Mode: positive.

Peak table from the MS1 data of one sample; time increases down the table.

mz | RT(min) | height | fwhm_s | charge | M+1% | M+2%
254.262 | 13.38 | 1.6e1 | 2 | - | - | -
165.993 | 13.40 | 1.9e1 | 5 | - | - | -
158.966 | 13.41 | 2.4e1 | 6 | - | - | -
113.967 | 13.43 | 2.6e1 | 13 | - | - | -
243.891 | 13.44 | 3.7e1 | 8 | - | - | -
141.001 | 13.44 | 2.9e1 | 7 | - | - | -
284.920 | 13.44 | 1.6e1 | 5 | - | - | -
184.991 | 13.45 | 6.3e1 | 5 | - | - | -
435.258 | 13.45 | 3.2e1 | 7 | - | - | -
482.405 | 13.45 | 2.0e1 | 7 | - | - | -
184.988 | 13.46 | 5.0e1 | 6 | - | - | -
111.522 | 13.47 | 5.9e1 | 30 | - | - | -
487.359 | 13.47 | 3.3e1 | 5 | - | - | -
338.285 | 13.49 | 3.4e1 | 4 | - | - | -
243.887 | 13.51 | 2.8e1 | 5 | - | - | -
143.962 | 13.51 | 5.2e1 | 5 | - | - | -
491.291 | 13.53 | 6.6e1 | 10 | - | - | -
291.610 | 13.53 | 3.6e1 | 3 | - | - | -
491.280 | 13.54 | 7.6e1 | 5 | - | - | -
271.101 | 13.54 | 6.5e1 | 5 | - | - | -
509.289 | 13.55 | 5.2e1 | 11 | - | - | -
918.525 | 13.55 | 2.4e1 | 6 | - | - | -
165.996 | 13.55 | 1.9e1 | 12 | - | - | -
110.019 | 13.55 | 1.7e1 | 4 | - | - | -
1022.476 | 13.56 | 8.4e1 | 8 | - | - | -
536.195 | 13.56 | 6.8e1 | 6 | - | - | -
101.077 | 13.56 | 1.6e1 | 7 | - | - | -
473.274 | 13.56 | 6.1e1 | 8 | - | - | -
536.187 | 13.56 | 5.1e1 | 6 | - | - | -
538.202 | 13.56 | 5.0e1 | 5 | - | - | -
467.276 | 13.56 | 5.0e1 | 10 | - | - | -
991.568 | 13.56 | 4.8e1 | 8 | - | - | -
580.221 | 13.56 | 3.8e1 | 8 | - | - | -
1122.394 | 13.56 | 2.2e1 | 4 | - | - | -
633.431 | 13.56 | 1.9e1 | 5 | - | - | -
1023.467 | 13.57 | 8.2e1 | 4 | 1 | 56 | 35
1503.751 | 13.57 | 7.6e1 | 5 | 1 | 62 | 60
512.237 | 13.57 | 7.5e1 | 5 | - | - | -
304.979 | 13.57 | 6.8e1 | 8 | - | - | -
300.985 | 13.57 | 5.0e1 | 8 | - | - | -
